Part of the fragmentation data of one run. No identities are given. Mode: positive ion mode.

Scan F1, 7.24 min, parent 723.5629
<mass_to_charge>579.535 580.537 581.543 582.544 723.564</mass_to_charge>
<i>4 29 21 100 78</i>

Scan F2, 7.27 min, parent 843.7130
<mass_to_charge>184.073 785.651</mass_to_charge>
<i>20 100</i>

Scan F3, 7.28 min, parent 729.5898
<mass_to_charge>294.321 295.320 307.298 308.305 337.275 338.278 339.290 392.293 393.296 460.285 461.290 587.541 588.544 711.557</mass_to_charge>
<i>3 3 5 4 100 100 3 51 53 6 7 4 55 7</i>

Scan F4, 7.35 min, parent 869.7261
<mass_to_charge>184.074 811.666 869.718</mass_to_charge>
<i>18 100 9</i>

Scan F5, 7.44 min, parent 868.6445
<mass_to_charge>184.074 810.603 868.650</mass_to_charge>
<i>12 100 56</i>

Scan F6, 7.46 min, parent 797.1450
<mass_to_charge>184.072 185.076 369.334 572.595 612.574 613.566 655.564 656.574 736.545 736.577 737.560 738.574 773.663 797.155</mass_to_charge>
<i>73 4 15 5 20 87 87 54 6 11 100 23 9 11</i>

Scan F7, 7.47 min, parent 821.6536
<mass_to_charge>184.074 638.584 762.576 763.605 821.647</mass_to_charge>
<i>1 11 22 4 100</i>

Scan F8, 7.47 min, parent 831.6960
<mass_to_charge>184.073 773.651 813.689 831.690</mass_to_charge>
<i>25 28 1 100</i>

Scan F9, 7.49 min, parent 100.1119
<mass_to_charge>53.041 55.058 83.088 100.115</mass_to_charge>
<i>3 100 75 71</i>

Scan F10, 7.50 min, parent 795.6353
<mass_to_charge>132.140 184.074 612.569 736.560 795.631</mass_to_charge>
<i>1 2 10 20 100</i>

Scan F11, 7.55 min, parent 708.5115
<mass_to_charge>439.204 495.266 551.329 607.391 663.454 708.512</mass_to_charge>
<i>7 29 35 49 96 100</i>

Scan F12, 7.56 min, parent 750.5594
<mass_to_charge>88.076 88.114 184.074 495.266 551.326 607.392 663.454 748.168 750.553</mass_to_charge>
<i>1 21 1 2 3 5 11 1 100</i>

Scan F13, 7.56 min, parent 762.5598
<mass_to_charge>83.087 100.114 184.074 439.205 495.268 551.330 607.392 663.454 760.130 762.559</mass_to_charge>
<i>1 11 4 1 6 8 13 29 1 100</i>

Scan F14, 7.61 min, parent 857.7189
<mass_to_charge>184.072 799.664 813.671 813.701 857.707</mass_to_charge>
<i>19 100 3 3 35</i>

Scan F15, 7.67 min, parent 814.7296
<mass_to_charge>125.000 184.073 185.076 796.677 812.085</mass_to_charge>
<i>6 100 37 17 6</i>

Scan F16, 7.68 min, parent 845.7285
<mass_to_charge>184.073 787.667 845.718</mass_to_charge>
<i>20 100 18</i>

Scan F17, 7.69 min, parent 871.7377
<mass_to_charge>184.073 813.683 871.736</mass_to_charge>
<i>17 100 14</i>

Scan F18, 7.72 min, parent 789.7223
<mass_to_charge>184.074 185.076 186.078 771.663 787.152</mass_to_charge>
<i>100 36 14 8 3</i>

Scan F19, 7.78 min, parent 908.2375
<mass_to_charge>184.071 223.060 267.000 281.050 297.083 341.018 355.070 371.101 429.090 445.121 503.106 519.135 850.665 908.233</mass_to_charge>
<i>1 2 3 7 2 6 20 19 10 14 1 1 19 100</i>

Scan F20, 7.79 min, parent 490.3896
<mass_to_charge>83.089 100.114 490.387</mass_to_charge>
<i>12 73 100</i>

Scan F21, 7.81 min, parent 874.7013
<mass_to_charge>184.073 526.327 815.571 816.647 836.668</mass_to_charge>
<i>100 3 3 83 4</i>

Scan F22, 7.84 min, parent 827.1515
<mass_to_charge>125.001 184.073 612.631 628.612 630.641 646.604 808.664 813.684 827.150</mass_to_charge>
<i>3 100 3 11 3 5 17 7 65</i>

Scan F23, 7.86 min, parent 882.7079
<mass_to_charge>184.074 464.337 783.621 824.651</mass_to_charge>
<i>12 6 4 100</i>

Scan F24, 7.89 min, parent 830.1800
<mass_to_charge>184.073 185.076 186.079 640.597 652.599 667.638 764.584 765.579 765.617 776.581 777.589 823.663 824.663 827.158</mass_to_charge>
<i>100 28 9 7 9 10 12 8 11 23 21 82 67 11</i>

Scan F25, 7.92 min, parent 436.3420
<mass_to_charge>113.062 113.132 149.025 167.034 181.056 226.156 261.147 279.164 353.219 391.279</mass_to_charge>
<i>5 5 78 15 12 10 15 23 17 100</i>

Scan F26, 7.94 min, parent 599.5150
<mass_to_charge>59.063 231.098 314.277 564.509 599.510</mass_to_charge>
<i>31 5 1 8 100</i>

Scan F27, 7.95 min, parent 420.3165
<mass_to_charge>104.112 123.085 162.947 222.022 235.121 252.976 264.266 309.044 313.007 325.039 325.061 337.157 411.316 420.322</mass_to_charge>
<i>2 3 13 3 3 2 12 2 8 4 10 2 35 100</i>

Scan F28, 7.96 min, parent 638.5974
<mass_to_charge>339.290 603.534 621.545</mass_to_charge>
<i>100 81 10</i>

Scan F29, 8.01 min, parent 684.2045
<mass_to_charge>147.066 207.032 221.084 267.000 281.052 295.102 324.987 341.018 355.071 400.985 429.089 475.003 489.057 684.203</mass_to_charge>
<i>2 3 6 3 4 1 1 22 13 3 30 1 1 100</i>

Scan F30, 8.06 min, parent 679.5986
<mass_to_charge>59.063 369.347 379.282 380.286 381.299 382.301 383.328 578.585 579.586 580.593 602.523 602.583 603.588 679.602</mass_to_charge>
<i>27 2 2 2 2 2 2 1 2 3 1 4 3 100</i>

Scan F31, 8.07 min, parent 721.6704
<mass_to_charge>83.088 100.113 101.116 184.072 262.253 263.258 370.357 580.539 586.584 602.591 603.588 604.595 621.599 622.606</mass_to_charge>
<i>5 100 18 3 8 10 3 32 6 4 23 63 6 24</i>

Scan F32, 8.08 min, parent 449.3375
<mass_to_charge>59.064 449.339</mass_to_charge>
<i>56 100</i>

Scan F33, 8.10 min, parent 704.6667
<mass_to_charge>59.064 125.000 184.073 185.073 185.079 318.215 336.226 370.365 589.546 628.580 628.595 646.622 686.574 704.667</mass_to_charge>
<i>10 1 11 1 2 1 2 1 2 1 2 2 1 100</i>

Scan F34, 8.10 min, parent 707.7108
<mass_to_charge>59.062 184.074 262.252 264.268 278.283 369.365 505.439 590.586 602.580 608.584 608.612 672.563 689.662 707.709</mass_to_charge>
<i>7 10 10 9 12 7 7 100 35 12 29 8 8 21</i>

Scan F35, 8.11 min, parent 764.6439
<mass_to_charge>184.072 185.077 282.279 306.280 361.275 385.273 467.374 491.371 575.495 575.516 579.530 603.526 647.594 665.469</mass_to_charge>
<i>30 14 50 31 21 30 39 93 18 19 100 19 14 15</i>

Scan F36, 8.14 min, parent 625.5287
<mass_to_charge>59.063 607.603 625.527</mass_to_charge>
<i>21 7 100</i>

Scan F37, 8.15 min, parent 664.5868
<mass_to_charge>252.269 264.269 282.283 337.273 339.290 365.302 367.321 608.387 616.607 628.606 629.546 646.613 647.555 664.597</mass_to_charge>
<i>9 29 5 9 22 13 13 3 12 32 73 100 12 66</i>

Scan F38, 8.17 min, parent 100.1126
<mass_to_charge>53.042 55.058 83.087 100.114</mass_to_charge>
<i>4 100 85 80</i>

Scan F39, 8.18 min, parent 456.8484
<mass_to_charge>162.947 222.023 417.808 418.327 427.328 427.829 456.855</mass_to_charge>
<i>34 5 15 28 100 59 12</i>

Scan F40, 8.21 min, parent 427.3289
<mass_to_charge>118.922 135.925 162.949 166.059 184.070 222.016 222.025 264.272 264.310 286.197 406.337 418.323 427.326</mass_to_charge>
<i>2 3 20 2 3 1 4 16 2 2 4 43 100</i>

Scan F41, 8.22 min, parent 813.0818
<mass_to_charge>124.999 184.074 185.078 264.270 278.289 282.277 614.639 632.629 632.657 787.684 794.639 794.685 794.716</mass_to_charge>
<i>6 96 14 22 5 10 34 93 22 8 8 100 12</i>

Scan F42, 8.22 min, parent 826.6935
<mass_to_charge>184.074 654.616 778.607 815.700</mass_to_charge>
<i>32 11 25 100</i>

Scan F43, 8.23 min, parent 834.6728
<mass_to_charge>184.075 361.273 376.394 389.385 474.372 484.282 518.860 614.626 632.632 693.619 775.527 776.649 794.568 805.134</mass_to_charge>
<i>16 100 5 7 94 11 7 18 19 60 5 10 6 33</i>

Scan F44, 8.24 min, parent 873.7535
<mass_to_charge>184.074 815.701 873.754</mass_to_charge>
<i>16 100 18</i>

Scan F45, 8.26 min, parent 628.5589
<mass_to_charge>100.113 327.249 342.310 355.284 383.316 411.346 439.383 467.414 495.442 523.476 551.502 593.556 628.554</mass_to_charge>
<i>4 3 2 48 27 15 7 8 14 21 7 4 100</i>

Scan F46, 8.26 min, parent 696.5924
<mass_to_charge>293.212 369.352 399.332 409.258 511.242 567.308 579.531 581.543 623.367 623.401 660.557 661.554 679.428 696.588</mass_to_charge>
<i>8 100 10 4 32 21 5 50 12 4 4 13 44 89</i>

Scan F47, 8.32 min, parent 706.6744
<mass_to_charge>59.063 184.075 249.108 291.143 305.173 369.359 370.361 591.553 591.583 629.527 630.618 670.607 689.575 706.681</mass_to_charge>
<i>13 10 2 1 1 2 2 2 9 10 2 2 1 100</i>

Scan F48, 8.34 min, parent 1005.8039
<mass_to_charge>280.264 282.280 308.295 310.313 583.509 609.526 611.542 722.512 748.523 988.775 1005.797</mass_to_charge>
<i>7 36 33 4 18 24 5 6 10 100 71</i>

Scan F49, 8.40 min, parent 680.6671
<mass_to_charge>59.063 381.302 383.318 435.350 463.380 491.410 495.266 519.444 551.327 604.606 607.392 662.650 663.451 680.667</mass_to_charge>
<i>16 6 9 2 8 2 3 6 3 4 4 3 15 100</i>

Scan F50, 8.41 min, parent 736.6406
<mass_to_charge>88.113 264.270 265.270 369.355 431.290 605.591 613.607 630.620 631.620 649.633 701.559 701.590 719.563 736.641</mass_to_charge>
<i>24 19 8 39 10 8 8 16 100 37 15 10 8 15</i>

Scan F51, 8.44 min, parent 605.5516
<mass_to_charge>236.239 237.240 250.250 251.259 252.269 253.274 254.248 255.252 264.269 265.273 282.279 283.279 575.589 587.598</mass_to_charge>
<i>100 73 14 19 11 14 18 9 99 93 20 11 19 69</i>

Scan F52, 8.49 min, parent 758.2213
<mass_to_charge>147.065 207.032 221.084 266.998 281.052 295.103 326.967 341.018 355.070 415.037 429.089 475.004 503.108 758.222</mass_to_charge>
<i>2 2 5 1 21 1 2 10 7 6 11 1 15 100</i>

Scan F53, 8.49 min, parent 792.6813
<mass_to_charge>88.115 184.069 310.314 369.351 385.271 491.370 493.391 519.402 577.517 603.528 603.544 651.542 775.589 775.685</mass_to_charge>
<i>25 12 52 9 47 50 96 100 63 26 28 17 7 10</i>

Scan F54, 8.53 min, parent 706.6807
<mass_to_charge>59.064 407.316 409.332 411.347 461.364 489.395 517.432 589.608 601.517 606.621 607.620 630.614 689.568 706.682</mass_to_charge>
<i>11 3 3 2 2 2 1 3 2 2 13 3 2 100</i>

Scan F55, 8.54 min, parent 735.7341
<mass_to_charge>88.114 262.254 278.285 282.279 296.292 600.611 612.604 618.618 630.616 636.625 644.636 648.628 718.534 735.732</mass_to_charge>
<i>23 9 13 3 2 9 4 67 50 23 2 19 3 100</i>

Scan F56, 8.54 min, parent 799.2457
<mass_to_charge>59.062 184.072 670.612 799.241</mass_to_charge>
<i>8 15 8 100</i>

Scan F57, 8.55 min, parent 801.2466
<mass_to_charge>100.118 184.073 702.561 801.254</mass_to_charge>
<i>15 100 40 62</i>

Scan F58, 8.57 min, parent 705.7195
<mass_to_charge>100.113 184.073 266.284 335.220 336.207 337.227 340.355 369.356 588.606 588.633 606.617 705.722</mass_to_charge>
<i>4 9 14 7 5 3 3 13 20 5 100 24</i>

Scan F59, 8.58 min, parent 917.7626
<mass_to_charge>59.063 750.478 821.484 822.461 822.490 830.695 832.589 835.668 840.489 851.507 852.544 858.575 882.549 917.750</mass_to_charge>
<i>2 1 1 5 1 2 2 3 4 1 1 1 2 100</i>

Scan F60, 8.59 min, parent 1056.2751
<mass_to_charge>223.062 267.000 281.053 297.086 341.020 355.070 371.102 429.090 445.122 503.098 503.116 519.135 593.157 1056.279</mass_to_charge>
<i>1 1 3 1 3 11 14 7 9 1 1 3 1 100</i>

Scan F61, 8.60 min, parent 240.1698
<mass_to_charge>84.081 85.042 114.029 116.948 127.088 149.017 164.085 180.978 198.086 198.123 198.160</mass_to_charge>
<i>4 44 6 6 100 11 5 8 41 5 5</i>

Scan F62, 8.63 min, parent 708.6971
<mass_to_charge>59.062 166.095 264.277 368.336 386.354 387.353 551.314 621.621 645.640 650.630 663.458 673.658 691.583 708.702</mass_to_charge>
<i>9 17 13 19 16 11 12 18 35 11 33 17 14 100</i>

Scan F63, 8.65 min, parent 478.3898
<mass_to_charge>88.078 88.114 478.386</mass_to_charge>
<i>15 100 63</i>

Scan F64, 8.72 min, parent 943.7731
<mass_to_charge>59.063 184.075 701.585 780.616 844.651 856.708 880.573 883.723 884.638 908.707 908.737 933.713 943.765</mass_to_charge>
<i>2 1 1 1 2 17 1 1 1 1 1 3 100</i>

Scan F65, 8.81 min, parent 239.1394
<mass_to_charge>77.043 105.033 110.026 127.043 127.049 155.043 155.051 163.068 197.099 197.143 239.142</mass_to_charge>
<i>15 21 17 10 3 7 11 6 8 8 100</i>

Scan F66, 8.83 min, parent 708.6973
<mass_to_charge>59.064 409.334 411.346 435.348 437.364 463.377 491.409 519.441 521.457 547.473 575.505 609.638 632.631 708.694</mass_to_charge>
<i>15 6 17 9 3 6 7 5 3 5 9 3 4 100</i>

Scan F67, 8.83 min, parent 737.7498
<mass_to_charge>88.114 264.270 282.278 614.627 632.634 638.641 650.643 737.747</mass_to_charge>
<i>32 18 3 8 77 3 27 100</i>

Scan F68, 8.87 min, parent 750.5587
<mass_to_charge>264.269 265.272 615.624 632.635 633.636 650.648 651.645 709.378 750.558</mass_to_charge>
<i>19 9 9 23 100 9 36 26 20</i>

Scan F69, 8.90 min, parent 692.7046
<mass_to_charge>59.063 264.269 307.262 339.292 368.390 393.338 577.520 647.476 657.578 657.636 674.651 675.580 675.670 692.703</mass_to_charge>
<i>9 2 7 10 2 11 11 2 16 2 15 2 5 100</i>

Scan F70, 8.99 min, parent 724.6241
<mass_to_charge>59.065 311.225 361.277 369.349 397.381 506.425 609.531 647.636 647.671 664.454 689.680 706.659 707.496 724.627</mass_to_charge>
<i>1 1 2 5 1 1 1 1 1 1 2 1 1 100</i>

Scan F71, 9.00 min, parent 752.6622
<mass_to_charge>88.114 617.646 634.652 635.651 647.653 652.658 653.663 665.659 711.380</mass_to_charge>
<i>6 3 7 43 12 19 100 5 6</i>

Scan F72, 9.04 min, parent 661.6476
<mass_to_charge>346.337 360.355 626.612 661.645</mass_to_charge>
<i>7 7 100 18</i>

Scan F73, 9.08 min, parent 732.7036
<mass_to_charge>88.113 184.074 369.351 370.352 371.356 463.393 645.596 674.648 697.475 697.557 697.587 697.621 730.388 732.700</mass_to_charge>
<i>15 12 7 9 2 2 3 3 2 2 2 4 2 100</i>

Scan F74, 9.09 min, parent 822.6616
<mass_to_charge>161.133 184.075 523.380 525.391 527.412 599.503 745.628 762.600 762.636 763.493 804.730 805.632 805.681 822.662</mass_to_charge>
<i>2 3 5 13 5 31 2 2 9 2 3 3 3 100</i>

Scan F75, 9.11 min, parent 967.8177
<mass_to_charge>100.115 184.074 668.545 685.563 850.703 868.758 880.713 882.742 907.615 907.705 922.750 932.737 949.802 967.815</mass_to_charge>
<i>1 12 1 3 1 1 2 1 2 1 1 1 1 100</i>

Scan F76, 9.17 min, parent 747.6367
<mass_to_charge>88.076 88.114 161.132 184.076 310.309 339.274 473.363 474.364 502.396 523.472 524.474 681.627 687.630 747.627</mass_to_charge>
<i>4 3 3 3 2 3 6 10 6 15 30 7 5 100</i>

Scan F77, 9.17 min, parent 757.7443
<mass_to_charge>83.087 100.113 337.243 338.248 697.586 757.743</mass_to_charge>
<i>4 54 2 2 7 100</i>

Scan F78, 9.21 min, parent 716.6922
<mass_to_charge>59.063 165.089 369.351 601.515 699.645 716.691</mass_to_charge>
<i>25 1 1 1 1 100</i>

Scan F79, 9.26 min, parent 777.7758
<mass_to_charge>264.269 292.302 642.659 660.665 678.676 777.784</mass_to_charge>
<i>14 3 6 100 35 32</i>

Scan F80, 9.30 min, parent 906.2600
<mass_to_charge>207.032 221.086 267.000 281.051 295.103 341.019 355.071 369.120 415.036 429.090 503.106 577.133 889.221 906.258</mass_to_charge>
<i>1 4 1 5 1 6 12 1 1 19 2 1 1 100</i>

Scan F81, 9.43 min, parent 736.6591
<mass_to_charge>74.100 179.001 431.279 463.371 519.432 551.510 577.539 683.556 683.580 701.574 701.652 718.591 718.620 719.548</mass_to_charge>
<i>16 28 42 23 11 23 9 11 12 100 20 8 17 13</i>

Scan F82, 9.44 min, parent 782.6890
<mass_to_charge>88.078 88.113 184.074 477.348 523.477 551.504 577.521 599.493 599.514 723.487 747.627 782.699</mass_to_charge>
<i>6 20 48 2 2 17 2 3 2 9 2 100</i>

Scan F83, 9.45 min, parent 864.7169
<mass_to_charge>519.440 543.438 545.456 551.503 565.482 567.442 569.452 577.519 591.497 597.485 623.505 847.688 847.736 864.709</mass_to_charge>
<i>7 4 5 7 11 3 2 6 18 4 3 5 2 100</i>

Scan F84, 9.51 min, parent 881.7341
<mass_to_charge>59.063 184.075 446.386 447.382 577.522 792.541 796.645 796.668 799.715 821.458 821.586 845.608 864.643 881.728</mass_to_charge>
<i>4 3 1 4 4 2 2 2 1 3 2 1 1 100</i>

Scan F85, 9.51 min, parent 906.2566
<mass_to_charge>207.033 221.087 267.009 281.053 295.096 341.015 355.072 429.087 489.059 503.105 573.491 575.506 884.773 906.258</mass_to_charge>
<i>2 5 2 7 4 9 12 21 2 4 4 4 2 100</i>

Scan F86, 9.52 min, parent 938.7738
<mass_to_charge>301.219 577.527 599.499 601.518 603.533 625.512 626.526 637.487 639.511 641.518 665.505 878.576 921.753 938.776</mass_to_charge>
<i>1 2 3 2 3 1 1 2 3 1 2 1 15 100</i>

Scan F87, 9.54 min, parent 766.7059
<mass_to_charge>466.395 467.405 468.413 469.417 491.410 492.411 493.418 520.448 521.452 548.474 549.480 576.508 577.509 579.526</mass_to_charge>
<i>37 61 86 81 28 92 100 29 38 28 47 47 96 26</i>

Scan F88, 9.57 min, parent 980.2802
<mass_to_charge>147.068 207.032 221.085 281.052 295.105 341.018 355.070 369.123 415.040 429.089 503.107 963.243 963.732 980.277</mass_to_charge>
<i>1 1 3 8 1 4 8 1 2 13 10 1 1 100</i>

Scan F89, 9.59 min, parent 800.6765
<mass_to_charge>161.134 184.072 369.350 501.390 527.410 577.516 782.578 795.638 800.672</mass_to_charge>
<i>2 2 2 10 14 46 2 2 100</i>

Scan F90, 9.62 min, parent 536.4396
<mass_to_charge>119.087 145.103 157.099 159.114 209.130 237.168 255.210 273.166 281.054 375.306 399.305 444.378 467.369 536.438</mass_to_charge>
<i>7 6 6 7 5 5 9 5 12 12 5 17 7 100</i>

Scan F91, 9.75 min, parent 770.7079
<mass_to_charge>184.074 468.401 469.414 470.420 495.432 496.438 498.446 523.471 524.463 525.468 552.496 553.498 580.530 770.706</mass_to_charge>
<i>6 6 10 8 13 12 6 6 9 7 11 12 9 100</i>

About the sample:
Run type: pooled QC
Method: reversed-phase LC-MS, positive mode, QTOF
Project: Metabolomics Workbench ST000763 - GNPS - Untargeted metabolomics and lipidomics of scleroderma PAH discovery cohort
